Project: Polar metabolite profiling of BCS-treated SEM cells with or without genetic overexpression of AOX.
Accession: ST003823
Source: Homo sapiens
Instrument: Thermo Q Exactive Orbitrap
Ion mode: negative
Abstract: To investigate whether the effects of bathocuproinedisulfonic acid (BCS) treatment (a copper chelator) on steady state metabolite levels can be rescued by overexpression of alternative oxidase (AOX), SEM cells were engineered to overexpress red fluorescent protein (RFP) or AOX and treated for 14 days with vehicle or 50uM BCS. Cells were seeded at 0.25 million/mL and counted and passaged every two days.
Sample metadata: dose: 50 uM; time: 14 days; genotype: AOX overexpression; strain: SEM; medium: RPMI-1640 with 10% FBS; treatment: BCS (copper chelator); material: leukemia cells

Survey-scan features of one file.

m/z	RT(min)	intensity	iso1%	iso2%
158.925	11.14	8.3e4	-	-
177.092	11.14	7.0e4	-	-
281.464	11.14	6.4e4	-	-
516.973	11.16	2.0e5	-	-
363.068	11.16	7.6e4	-	-
134.047	11.17	2.5e5	-	-
78.959	11.17	2.4e5	-	-
427.025	11.17	1.2e5	-	-
549.938	11.17	1.0e5	16	-
161.045	11.17	9.6e4	-	-
588.980	11.17	7.9e4	-	-
576.031	11.17	7.0e4	-	-
155.071	11.17	6.6e4	-	-
543.936	11.17	6.5e4	-	-
396.960	11.19	5.7e5	18	-
390.036	11.19	4.2e5	-	-
364.991	11.19	3.8e5	17	-
257.981	11.19	2.8e5	-	-
307.988	11.19	6.9e4	-	-
363.038	11.19	8.2e5	17	-
351.038	11.19	3.3e5	14	-
197.996	11.19	2.4e5	-	-
288.917	11.19	1.1e5	-	-
261.966	11.19	1.0e5	-	-
625.939	11.19	1.0e5	-	-
197.911	11.19	7.7e4	-	-
146.046	11.19	7.5e4	-	-
308.979	11.19	6.8e4	-	-
402.995	11.21	3.9e5	13	-
289.115	11.21	1.2e5	-	-
213.007	11.22	1.6e5	-	-
175.035	11.22	1.4e5	-	-
580.025	11.24	8.1e4	-	-
241.012	11.25	3.5e5	-	-
372.003	11.25	3.1e5	16	-
406.031	11.25	1.6e5	-	-
353.009	11.25	1.5e5	24	-
90.971	11.25	1.1e5	-	-
254.991	11.25	1.0e5	-	-
425.038	11.27	4.2e5	-	-
197.976	11.27	2.4e5	-	-
163.113	11.27	8.7e4	-	-
141.092	11.27	7.1e4	-	-
132.030	11.30	4.5e5	-	-
175.035	11.30	4.0e5	-	-
319.044	11.30	2.5e5	-	-
134.988	11.30	9.7e4	-	-
199.097	11.30	6.8e4	-	-
536.068	11.30	6.7e4	-	-
129.092	11.32	3.3e5	-	-
108.004	11.32	2.3e5	-	-
197.912	11.32	1.1e5	-	-
129.030	11.32	1.0e5	-	-
388.966	11.32	9.6e4	-	-
154.003	11.32	7.4e4	-	-
112.988	11.35	2.8e5	-	-
424.041	11.35	1.0e5	-	-
153.990	11.35	8.1e4	-	-
426.041	11.35	6.5e4	-	-
404.028	11.37	6.9e4	-	-
175.017	11.37	7.9e4	-	-
422.038	11.40	1.4e5	-	-
146.046	11.40	7.5e4	-	-
118.998	11.42	8.9e5	-	-
108.003	11.42	2.1e5	-	-
468.066	11.42	1.2e5	-	-
78.959	11.42	9.9e4	-	-
154.975	11.45	4.2e5	-	-
335.006	11.45	1.7e5	-	-
362.997	11.45	1.4e5	-	-
134.046	11.45	1.2e5	-	-
341.073	11.45	1.0e5	-	-
579.963	11.45	9.2e4	-	-
303.083	11.47	1.2e6	13	2
306.985	11.47	7.3e5	16	-
257.981	11.47	4.1e5	-	-
259.985	11.47	9.5e4	-	-
260.992	11.47	7.1e4	-	-
550.944	11.47	6.5e4	-	-
285.073	11.48	4.5e5	-	-
184.986	11.48	3.2e5	-	-
149.009	11.48	2.9e5	-	-
578.960	11.48	2.7e5	-	-
206.030	11.48	1.3e5	-	-
245.030	11.48	9.7e4	-	-
239.003	11.48	9.2e4	-	-
533.087	11.48	8.4e4	12	-
325.065	11.48	7.7e4	-	-
295.030	11.48	7.0e4	-	-
151.994	11.50	2.4e5	-	-
408.059	11.50	1.3e5	-	-
78.959	11.50	1.1e5	-	-
201.113	11.50	6.9e4	-	-
111.009	11.53	7.2e5	-	-
117.019	11.53	6.1e5	-	-
99.009	11.53	5.2e5	-	-
73.029	11.53	1.4e5	-	-
546.987	11.53	8.8e4	-	-
154.003	11.53	8.5e4	-	-
257.030	11.53	7.6e4	-	-
235.046	11.53	7.3e4	-	-
102.020	11.53	7.1e4	-	-
427.073	11.53	6.8e4	-	-
166.040	11.53	6.5e4	-	-
402.011	11.55	9.7e4	-	-
197.971	11.55	7.1e4	-	-
426.069	11.58	3.9e5	-	-
197.977	11.58	2.7e5	-	-
335.043	11.58	1.8e5	-	-
197.912	11.58	1.1e5	-	-
425.073	11.58	9.4e4	-	-
103.004	11.58	8.2e4	-	-
153.990	11.58	8.2e4	-	-
113.061	11.58	7.0e4	-	-
88.988	11.60	4.3e5	-	-
197.995	11.60	2.8e5	-	-
381.981	11.60	8.7e4	-	-
175.031	11.60	8.5e4	-	-
108.004	11.63	2.9e5	-	-
168.981	11.63	1.5e5	-	-
219.968	11.63	1.1e5	-	-
175.017	11.63	9.4e4	-	-
143.035	11.63	6.9e4	-	-
359.043	11.65	1.1e5	-	-
570.998	11.65	7.2e4	-	-
365.036	11.65	6.6e4	-	-
367.052	11.65	4.1e5	14	-
197.978	11.65	3.0e5	-	-
112.988	11.65	2.9e5	-	-
172.958	11.65	1.4e5	-	-
284.041	11.65	1.2e5	-	-
385.062	11.65	1.1e5	-	-
127.076	11.65	8.4e4	-	-
426.937	11.65	7.1e4	-	-
279.036	11.65	6.8e4	-	-
106.996	11.68	7.5e5	-	-
197.996	11.68	2.9e5	-	-
643.119	11.68	1.5e5	-	-
185.986	11.68	1.3e5	-	-
126.020	11.68	7.8e4	-	-
744.086	11.68	6.9e4	-	-
364.991	11.70	3.2e5	17	-
257.981	11.70	2.6e5	-	-
267.035	11.71	3.7e5	10	-
108.004	11.71	2.4e5	-	-
229.976	11.71	1.6e5	-	-
468.958	11.71	1.2e5	21	15
100.985	11.71	6.9e4	-	-
198.064	11.71	6.9e4	-	-
277.056	11.71	6.8e4	-	-
390.981	11.73	7.8e5	13	6
87.009	11.73	4.4e5	-	-
197.912	11.73	1.2e5	-	-
175.017	11.73	1.1e5	-	-
153.990	11.73	8.7e4	-	-
313.004	11.76	1.2e6	-	-
265.020	11.76	5.9e5	10	-
393.048	11.76	4.4e5	-	-
312.008	11.76	3.5e5	-	-
427.053	11.76	2.9e5	16	-
409.099	11.76	1.4e5	-	-
392.052	11.76	9.6e4	-	-
426.056	11.76	7.2e4	-	-
167.045	11.76	6.8e4	-	-
441.050	11.78	1.4e5	15	-
166.044	11.78	3.8e5	-	-
389.985	11.78	2.1e5	-	-
100.988	11.78	1.6e5	-	-
381.048	11.78	1.2e5	-	-
314.006	11.78	8.2e4	-	-
307.011	11.81	5.1e5	10	5
321.008	11.81	2.6e5	-	-
306.015	11.81	1.3e5	-	-
277.018	11.81	1.1e5	-	-
220.939	11.83	1.2e6	-	-
210.972	11.83	8.3e5	-	-
298.917	11.83	3.3e5	8	4
89.991	11.83	3.1e5	-	-
270.939	11.83	2.6e5	-	-
148.955	11.83	2.6e5	-	-
290.947	11.83	2.4e5	11	-
209.976	11.83	2.3e5	-	-
128.968	11.83	1.2e5	-	-
312.943	11.83	1.2e5	-	-
89.010	11.83	6.4e4	-	-
273.006	11.85	3.1e5	-	-
289.949	11.85	1.4e5	-	-
288.949	11.86	1.2e6	-	-
200.965	11.86	3.9e5	-	-
287.953	11.86	3.5e5	-	-
257.981	11.86	2.8e5	9	-
281.015	11.86	1.5e5	-	-
166.975	11.86	1.5e5	-	-
116.983	11.86	1.4e5	-	-
90.992	11.86	1.3e5	-	-
88.991	11.86	1.1e5	-	-
132.995	11.86	9.3e4	-	-
272.009	11.86	9.0e4	-	-
432.985	11.86	7.7e4	-	-
306.926	11.86	7.7e4	-	-
186.965	11.86	7.0e4	-	-
612.150	11.86	6.9e4	-	-
365.931	11.88	6.8e4	-	-
117.019	11.88	5.6e5	-	-
110.970	11.88	2.3e5	-	-
348.917	11.88	9.4e4	-	-
614.151	11.88	8.6e4	-	-
202.941	11.88	8.2e4	-	-
198.954	11.88	7.5e4	-	-
366.927	11.90	2.3e5	23	11
611.147	11.90	2.2e5	-	-
197.995	11.91	2.7e5	-	-
588.076	11.91	2.4e5	-	-
116.080	11.91	7.0e4	-	-
175.033	11.94	1.1e5	-	-
617.155	11.94	9.8e4	-	-
278.998	11.94	8.0e4	-	-
269.942	11.94	6.7e4	-	-
197.996	11.96	3.5e5	-	-
452.082	11.96	1.6e5	22	-
208.937	11.96	7.3e4	-	-
309.964	11.96	6.9e4	-	-
108.003	11.99	3.0e5	-	-
204.999	11.99	2.8e5	-	-
410.046	11.99	1.2e5	27	-
91.022	12.01	1.5e6	-	-
87.009	12.01	3.6e5	-	-
197.977	12.01	3.5e5	-	-
138.971	12.01	2.7e5	-	-
112.988	12.01	2.5e5	-	-
408.046	12.01	2.0e5	-	-
198.060	12.01	1.3e5	-	-
261.073	12.01	1.1e5	-	-
118.041	12.01	8.8e4	-	-
247.057	12.01	8.1e4	-	-
409.043	12.03	8.0e5	-	-
216.909	12.04	2.7e5	-	-
142.014	12.04	2.1e5	-	-
272.041	12.04	1.7e5	-	-
118.942	12.04	1.3e5	-	-
98.956	12.04	9.8e4	-	-
185.118	12.04	9.2e4	-	-
252.915	12.04	7.6e4	-	-
391.032	12.06	5.7e5	9	-
492.932	12.06	3.1e5	-	-
257.981	12.06	2.4e5	-	-
272.992	12.06	2.0e5	-	-
390.036	12.06	1.3e5	-	-
359.043	12.06	7.6e4	-	-
398.967	12.06	6.7e4	-	-
425.038	12.06	6.5e4	-	-
186.004	12.06	4.5e5	-	-
194.928	12.06	4.1e5	-	-
174.937	12.06	9.1e4	-	-
463.003	12.08	1.7e5	25	-
293.051	12.08	8.2e4	-	-
397.965	12.09	1.1e5	-	-
125.020	12.09	7.5e4	-	-
281.248	12.11	2.4e5	18	-
602.906	12.11	1.2e5	-	-
279.233	12.11	8.7e4	-	-
124.016	12.11	1.5e6	-	-
198.002	12.11	1.2e6	9	-
504.929	12.11	9.3e5	24	-
365.036	12.11	6.7e5	-	-
123.009	12.11	5.7e5	-	-
526.912	12.11	8.6e4	29	-
362.084	12.11	7.8e4	-	-
78.959	12.11	7.7e4	-	-
402.995	12.14	2.4e5	-	-
125.024	12.14	6.5e5	8	-
251.961	12.14	4.7e5	22	-
442.017	12.14	2.6e5	18	-
506.928	12.14	1.7e5	-	-
366.040	12.14	1.0e5	-	-
319.989	12.14	8.4e4	-	-
493.945	12.14	6.9e4	29	-
414.971	12.16	8.2e4	-	-
392.903	12.16	7.0e4	-	-
364.991	12.17	3.6e5	-	-
415.955	12.17	2.5e5	-	-
153.990	12.17	1.6e5	-	-
175.017	12.17	8.3e4	-	-
193.008	12.17	6.5e4	-	-
396.971	12.17	6.5e4	-	-
135.030	12.19	1.2e6	-	-
351.057	12.19	1.8e5	-	-
437.924	12.19	7.5e4	-	-
103.040	12.19	6.8e4	-	-
306.985	12.21	4.4e5	13	-
257.981	12.21	2.4e5	-	-
375.038	12.21	1.4e5	22	-
363.038	12.21	1.2e5	-	-
163.025	12.22	2.0e5	-	-
166.054	12.22	1.5e5	-	-
74.991	12.22	1.3e5	-	-
293.997	12.24	1.1e5	-	-
111.009	12.24	1.4e6	-	-
87.009	12.24	3.8e5	-	-
372.971	12.24	3.6e5	-	-
293.176	12.24	3.6e5	-	-
294.993	12.24	3.2e5	-	-
290.967	12.24	2.0e5	-	-
450.948	12.24	8.0e4	-	-
93.001	12.24	6.9e4	-	-
241.145	12.24	6.4e4	-	-
192.023	12.27	9.5e5	19	-
214.985	12.27	5.3e5	-	-
207.015	12.27	3.4e5	-	-
137.036	12.27	1.5e5	-	-
371.066	12.27	1.1e5	-	-
371.975	12.27	1.0e5	-	-
537.855	12.27	8.1e4	-	-
242.176	12.27	7.6e4	-	-
365.994	12.27	6.6e4	-	-
215.977	12.29	3.4e5	-	-
154.002	12.29	3.3e5	-	-
153.946	12.29	1.8e5	-	-
123.994	12.29	1.7e5	-	-
411.995	12.29	1.4e5	-	-
430.007	12.29	6.6e4	-	-
340.993	12.29	6.6e4	-	-
338.989	12.32	8.7e5	-	-
154.985	12.32	2.1e5	-	-
235.170	12.32	1.2e5	-	-
257.981	12.32	1.1e5	-	-
227.021	12.32	1.0e5	-	-
459.905	12.32	8.0e4	-	-
245.039	12.32	7.6e4	-	-
431.030	12.32	7.0e4	-	-
321.001	12.32	6.7e4	-	-
197.974	12.34	1.2e6	-	-
197.915	12.34	8.4e5	-	-
135.986	12.34	6.3e5	-	-
154.003	12.34	5.6e5	-	-
197.971	12.34	5.6e5	-	-
108.992	12.34	5.5e5	-	-
125.994	12.34	5.4e5	-	-
138.986	12.34	4.8e5	-	-
107.991	12.34	4.3e5	-	-
125.006	12.34	2.0e5	-	-
152.997	12.34	2.0e5	-	-
201.981	12.34	1.6e5	-	-
124.998	12.34	1.5e5	-	-
333.046	12.34	1.2e5	11	-
385.062	12.34	1.0e5	-	-
366.970	12.34	8.6e4	-	-
277.056	12.34	8.4e4	-	-
360.971	12.34	8.2e4	-	-
317.936	12.34	7.7e4	-	-
604.070	12.36	1.3e5	-	-
110.991	12.37	1.4e6	-	-
136.994	12.37	1.1e6	-	-
418.962	12.37	1.0e6	-	-
125.002	12.37	7.9e5	-	-
168.984	12.37	6.0e5	-	-
139.994	12.37	4.6e5	-	-
247.009	12.37	4.5e5	-	-
154.994	12.37	3.2e5	-	-
112.988	12.37	3.0e5	-	-
96.004	12.37	1.6e5	-	-
460.900	12.37	1.3e5	-	-
339.993	12.37	1.1e5	-	-
566.081	12.37	1.0e5	10	-
420.958	12.37	9.4e4	-	-
356.976	12.37	8.5e4	-	-
540.854	12.37	8.0e4	-	-
402.011	12.37	7.7e4	-	-
197.912	12.40	1.4e6	-	-
154.996	12.40	5.2e5	-	-
124.994	12.40	4.8e5	-	-
167.989	12.40	3.4e5	-	-
156.001	12.40	3.2e5	-	-
156.996	12.40	2.9e5	-	-
109.999	12.40	1.9e5	-	-
275.964	12.40	1.8e5	-	-
368.999	12.40	1.6e5	-	-
235.942	12.40	1.3e5	-	-
419.966	12.40	1.3e5	-	-
185.082	12.40	1.2e5	-	-
257.239	12.40	7.7e4	-	-
639.940	12.42	1.2e5	-	-
198.059	12.42	9.4e5	-	-
153.990	12.42	6.6e5	-	-
136.040	12.42	2.6e5	-	-
109.007	12.42	2.4e5	-	-
201.986	12.42	2.1e5	-	-
154.047	12.42	2.0e5	-	-
252.469	12.42	1.1e5	-	-
435.939	12.42	6.8e4	-	-
481.977	12.45	9.8e5	-	-
212.002	12.45	8.1e5	-	-
226.018	12.45	7.7e5	14	-
359.025	12.45	1.3e5	-	-
317.946	12.45	1.3e5	-	-
268.991	12.45	1.2e5	-	-
245.039	12.45	9.0e4	-	-
372.067	12.45	8.9e4	-	-
431.030	12.45	8.8e4	-	-
633.923	12.45	8.4e4	-	-
